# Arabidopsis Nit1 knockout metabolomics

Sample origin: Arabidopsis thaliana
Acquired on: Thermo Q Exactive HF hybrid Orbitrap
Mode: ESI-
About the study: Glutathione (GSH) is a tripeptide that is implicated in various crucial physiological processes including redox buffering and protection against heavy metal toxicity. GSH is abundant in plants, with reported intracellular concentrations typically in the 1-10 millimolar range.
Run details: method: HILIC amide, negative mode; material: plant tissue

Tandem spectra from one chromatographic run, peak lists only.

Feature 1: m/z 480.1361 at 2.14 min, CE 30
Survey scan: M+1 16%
strong (>30%): 61.987

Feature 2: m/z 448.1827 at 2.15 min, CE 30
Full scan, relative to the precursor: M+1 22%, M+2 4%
strong (>30%): 61.987

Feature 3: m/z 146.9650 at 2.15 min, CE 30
strong (>30%): 61.987
medium (5-30%): 87.007

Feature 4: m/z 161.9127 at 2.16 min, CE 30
strong (>30%): 115.920 161.913
medium (5-30%): 61.987

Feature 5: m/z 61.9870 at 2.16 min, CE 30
strong (>30%): 61.987

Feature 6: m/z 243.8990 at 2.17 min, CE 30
strong (>30%): 61.987 197.906 243.899
weak (<5%): 151.914 215.920 103.919

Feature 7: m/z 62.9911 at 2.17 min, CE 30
strong (>30%): 62.984 62.991

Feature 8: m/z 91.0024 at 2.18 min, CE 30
strong (>30%): 57.981 71.245 58.775

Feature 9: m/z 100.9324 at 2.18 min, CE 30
strong (>30%): 100.932
medium (5-30%): 73.028

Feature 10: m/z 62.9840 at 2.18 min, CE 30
strong (>30%): 62.984 62.991

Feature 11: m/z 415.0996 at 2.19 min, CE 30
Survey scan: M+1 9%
strong (>30%): 61.987

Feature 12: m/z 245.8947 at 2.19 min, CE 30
strong (>30%): 61.987 245.895 199.901

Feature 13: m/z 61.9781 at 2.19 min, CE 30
strong (>30%): 61.987

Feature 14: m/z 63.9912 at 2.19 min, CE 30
strong (>30%): 63.991

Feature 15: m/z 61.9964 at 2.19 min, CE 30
strong (>30%): 61.987

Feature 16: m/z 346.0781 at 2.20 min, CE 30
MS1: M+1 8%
strong (>30%): 61.987
weak (<5%): 216.278

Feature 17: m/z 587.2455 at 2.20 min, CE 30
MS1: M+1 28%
strong (>30%): 61.987

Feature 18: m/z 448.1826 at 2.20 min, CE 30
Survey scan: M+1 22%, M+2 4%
strong (>30%): 61.987

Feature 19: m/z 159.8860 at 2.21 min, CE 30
strong (>30%): 61.987 159.886
medium (5-30%): 113.925
weak (<5%): 113.893

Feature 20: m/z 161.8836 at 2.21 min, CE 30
strong (>30%): 115.920 61.987
medium (5-30%): 161.884

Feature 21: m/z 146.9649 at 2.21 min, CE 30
strong (>30%): 61.987
medium (5-30%): 87.007

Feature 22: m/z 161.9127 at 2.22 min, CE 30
strong (>30%): 115.920 61.987
medium (5-30%): 161.913

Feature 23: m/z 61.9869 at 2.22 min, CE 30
strong (>30%): 61.987

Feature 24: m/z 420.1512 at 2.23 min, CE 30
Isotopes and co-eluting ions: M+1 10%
strong (>30%): 61.987

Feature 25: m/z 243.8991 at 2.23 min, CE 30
strong (>30%): 61.987 197.906 243.899
weak (<5%): 215.920 151.913 103.919

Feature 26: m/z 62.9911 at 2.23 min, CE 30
strong (>30%): 62.984 62.991

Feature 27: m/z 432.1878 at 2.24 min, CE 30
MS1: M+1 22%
strong (>30%): 61.987

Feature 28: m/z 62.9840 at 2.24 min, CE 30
strong (>30%): 62.984
medium (5-30%): 62.991

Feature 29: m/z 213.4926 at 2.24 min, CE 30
strong (>30%): 103.919 149.912 61.987
medium (5-30%): 64.969 195.907 64.985 149.115 148.111

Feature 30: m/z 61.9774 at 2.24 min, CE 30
strong (>30%): 61.987

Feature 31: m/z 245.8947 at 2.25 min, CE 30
strong (>30%): 61.987 199.901 245.895

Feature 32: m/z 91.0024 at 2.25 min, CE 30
strong (>30%): 79.022 71.706

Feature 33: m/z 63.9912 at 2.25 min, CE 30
strong (>30%): 63.991

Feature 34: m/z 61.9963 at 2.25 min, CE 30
strong (>30%): 61.987

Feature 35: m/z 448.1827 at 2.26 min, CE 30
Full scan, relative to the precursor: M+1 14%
strong (>30%): 61.987

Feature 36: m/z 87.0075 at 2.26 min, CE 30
strong (>30%): 87.008
medium (5-30%): 62.389 51.500 79.201 72.992
weak (<5%): 62.610 77.666 50.642

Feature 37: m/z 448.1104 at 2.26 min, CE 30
strong (>30%): 61.987

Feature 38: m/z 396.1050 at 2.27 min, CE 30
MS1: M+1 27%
strong (>30%): 61.987

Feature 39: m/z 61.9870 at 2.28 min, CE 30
strong (>30%): 61.987

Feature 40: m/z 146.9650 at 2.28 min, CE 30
strong (>30%): 61.987
medium (5-30%): 87.008

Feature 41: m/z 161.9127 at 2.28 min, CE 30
strong (>30%): 115.920 161.913
medium (5-30%): 61.987

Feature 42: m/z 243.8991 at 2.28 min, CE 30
strong (>30%): 61.987 243.899 197.906
weak (<5%): 151.914 103.919 215.920

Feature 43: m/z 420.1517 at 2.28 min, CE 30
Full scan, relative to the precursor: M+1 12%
strong (>30%): 61.987

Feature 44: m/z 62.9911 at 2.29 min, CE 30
strong (>30%): 62.984
medium (5-30%): 62.991

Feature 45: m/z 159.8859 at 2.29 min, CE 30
strong (>30%): 61.987 159.886 113.925

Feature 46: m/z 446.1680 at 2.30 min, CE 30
strong (>30%): 61.987

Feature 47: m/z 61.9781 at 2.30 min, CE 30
strong (>30%): 61.987

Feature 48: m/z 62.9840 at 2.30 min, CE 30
strong (>30%): 62.984
medium (5-30%): 62.991

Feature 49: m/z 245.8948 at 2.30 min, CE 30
strong (>30%): 61.987 199.901 245.895

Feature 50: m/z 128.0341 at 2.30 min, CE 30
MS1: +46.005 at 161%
strong (>30%): 128.034
weak (<5%): 94.227 91.647 58.721

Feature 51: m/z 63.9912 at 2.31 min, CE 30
strong (>30%): 63.991

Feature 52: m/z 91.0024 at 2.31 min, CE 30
strong (>30%): 76.505 53.823 65.306

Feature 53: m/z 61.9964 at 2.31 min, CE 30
strong (>30%): 61.987

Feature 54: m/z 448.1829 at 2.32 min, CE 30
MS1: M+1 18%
strong (>30%): 61.987

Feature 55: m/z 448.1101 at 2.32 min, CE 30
strong (>30%): 61.987

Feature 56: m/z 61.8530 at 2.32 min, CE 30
strong (>30%): 61.987

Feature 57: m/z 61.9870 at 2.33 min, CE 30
strong (>30%): 61.987

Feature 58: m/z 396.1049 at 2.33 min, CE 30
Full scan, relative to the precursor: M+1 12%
strong (>30%): 61.987

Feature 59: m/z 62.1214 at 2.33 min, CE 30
strong (>30%): 61.987

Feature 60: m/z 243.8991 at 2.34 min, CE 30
strong (>30%): 61.987 197.906 243.899
weak (<5%): 215.920 151.913 103.919

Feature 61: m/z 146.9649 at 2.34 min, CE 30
strong (>30%): 61.987
medium (5-30%): 87.008

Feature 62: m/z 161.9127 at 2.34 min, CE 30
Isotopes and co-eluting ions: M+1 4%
strong (>30%): 115.920
medium (5-30%): 161.913 61.987

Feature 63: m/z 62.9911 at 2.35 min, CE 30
strong (>30%): 62.984
medium (5-30%): 62.991

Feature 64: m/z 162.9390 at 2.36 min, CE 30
strong (>30%): 61.987 116.920
weak (<5%): 115.920

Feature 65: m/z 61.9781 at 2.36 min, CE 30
strong (>30%): 61.987

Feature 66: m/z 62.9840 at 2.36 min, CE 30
strong (>30%): 62.984
medium (5-30%): 62.991

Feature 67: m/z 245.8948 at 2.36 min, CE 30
strong (>30%): 61.987 245.895 199.901

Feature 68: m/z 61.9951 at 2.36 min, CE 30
strong (>30%): 61.987

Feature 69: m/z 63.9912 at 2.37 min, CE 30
strong (>30%): 63.991

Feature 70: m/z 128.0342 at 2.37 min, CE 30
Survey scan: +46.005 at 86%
strong (>30%): 128.034
weak (<5%): 54.979 75.758 76.437 95.897 61.429 71.154

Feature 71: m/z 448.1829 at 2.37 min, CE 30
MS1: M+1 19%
strong (>30%): 61.987

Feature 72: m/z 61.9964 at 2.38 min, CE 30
strong (>30%): 61.987

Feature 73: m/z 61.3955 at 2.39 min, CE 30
strong (>30%): 61.396 61.853
medium (5-30%): 61.393

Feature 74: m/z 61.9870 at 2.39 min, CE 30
strong (>30%): 61.987

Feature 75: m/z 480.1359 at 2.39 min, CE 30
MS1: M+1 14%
strong (>30%): 61.987

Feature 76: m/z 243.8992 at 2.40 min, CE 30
strong (>30%): 61.987 197.906 243.899
weak (<5%): 151.913 215.920 103.919

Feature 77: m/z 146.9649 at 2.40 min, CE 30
strong (>30%): 61.987
weak (<5%): 87.007

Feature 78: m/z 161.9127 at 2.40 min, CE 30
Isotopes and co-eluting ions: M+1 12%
strong (>30%): 115.920
medium (5-30%): 161.913 61.987

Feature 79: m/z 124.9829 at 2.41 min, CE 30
strong (>30%): 61.987
medium (5-30%): 62.063 109.309

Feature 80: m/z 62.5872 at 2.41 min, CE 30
strong (>30%): 61.987
weak (<5%): 62.984 62.991

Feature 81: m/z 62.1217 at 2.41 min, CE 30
strong (>30%): 61.987

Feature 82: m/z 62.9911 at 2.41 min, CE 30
strong (>30%): 62.984
medium (5-30%): 62.991

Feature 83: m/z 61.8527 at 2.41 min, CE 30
strong (>30%): 61.987

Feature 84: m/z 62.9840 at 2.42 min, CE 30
strong (>30%): 62.984 62.991

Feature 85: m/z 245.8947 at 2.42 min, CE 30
strong (>30%): 61.987 245.895 199.901
weak (<5%): 153.908

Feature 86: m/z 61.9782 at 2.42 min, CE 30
strong (>30%): 61.987

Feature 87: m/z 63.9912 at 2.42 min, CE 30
strong (>30%): 63.991

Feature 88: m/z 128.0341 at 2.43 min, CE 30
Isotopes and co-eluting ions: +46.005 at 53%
strong (>30%): 128.034
weak (<5%): 74.095 76.157 62.745 59.011

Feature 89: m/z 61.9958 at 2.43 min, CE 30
strong (>30%): 61.987

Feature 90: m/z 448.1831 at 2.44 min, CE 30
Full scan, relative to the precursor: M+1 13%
strong (>30%): 61.987

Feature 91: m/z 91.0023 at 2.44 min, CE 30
strong (>30%): 70.919 50.112

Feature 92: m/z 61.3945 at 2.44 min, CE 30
strong (>30%): 61.853 61.394
medium (5-30%): 61.398

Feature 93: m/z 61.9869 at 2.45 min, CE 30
strong (>30%): 61.987

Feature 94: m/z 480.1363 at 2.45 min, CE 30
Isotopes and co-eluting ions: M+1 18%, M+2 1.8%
strong (>30%): 61.987

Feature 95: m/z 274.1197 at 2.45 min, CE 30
strong (>30%): 61.987

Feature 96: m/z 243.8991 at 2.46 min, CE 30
strong (>30%): 61.987 243.899 197.906
weak (<5%): 151.913 215.920 103.919

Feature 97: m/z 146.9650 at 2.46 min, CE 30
strong (>30%): 61.987

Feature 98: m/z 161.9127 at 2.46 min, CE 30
strong (>30%): 115.920
medium (5-30%): 161.913 61.987

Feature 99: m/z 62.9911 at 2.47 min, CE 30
strong (>30%): 62.984 62.991

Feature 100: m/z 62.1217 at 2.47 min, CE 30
strong (>30%): 61.987

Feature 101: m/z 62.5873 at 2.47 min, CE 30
strong (>30%): 61.987
weak (<5%): 62.984 62.991

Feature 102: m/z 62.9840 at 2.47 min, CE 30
strong (>30%): 62.984 62.991

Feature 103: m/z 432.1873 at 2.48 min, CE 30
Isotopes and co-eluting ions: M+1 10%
strong (>30%): 61.987

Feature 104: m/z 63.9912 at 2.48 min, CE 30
strong (>30%): 63.991

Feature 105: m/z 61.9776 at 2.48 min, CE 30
strong (>30%): 61.987

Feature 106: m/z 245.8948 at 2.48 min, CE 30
strong (>30%): 61.987 245.895 199.901

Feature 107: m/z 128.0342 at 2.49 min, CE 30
strong (>30%): 128.034
weak (<5%): 50.244

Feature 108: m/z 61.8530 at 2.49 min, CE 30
strong (>30%): 61.987

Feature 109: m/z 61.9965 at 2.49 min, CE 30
strong (>30%): 61.987

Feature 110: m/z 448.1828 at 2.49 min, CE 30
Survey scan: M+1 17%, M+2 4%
strong (>30%): 61.987

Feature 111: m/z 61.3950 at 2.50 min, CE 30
strong (>30%): 61.853 61.396
medium (5-30%): 61.578

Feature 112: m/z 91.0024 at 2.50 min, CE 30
strong (>30%): 71.876 50.876 80.828 82.488

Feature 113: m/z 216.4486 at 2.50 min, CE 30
strong (>30%): 188.894 124.890
medium (5-30%): 149.161 53.077

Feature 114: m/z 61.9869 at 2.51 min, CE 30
strong (>30%): 61.987

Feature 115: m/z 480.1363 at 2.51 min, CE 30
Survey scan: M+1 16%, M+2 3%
strong (>30%): 61.987

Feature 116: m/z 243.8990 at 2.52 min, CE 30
strong (>30%): 61.987 197.906 243.899
weak (<5%): 151.913 215.920 103.919

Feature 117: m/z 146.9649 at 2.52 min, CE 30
strong (>30%): 61.987

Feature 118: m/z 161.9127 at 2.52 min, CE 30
strong (>30%): 115.920 161.913
medium (5-30%): 61.987
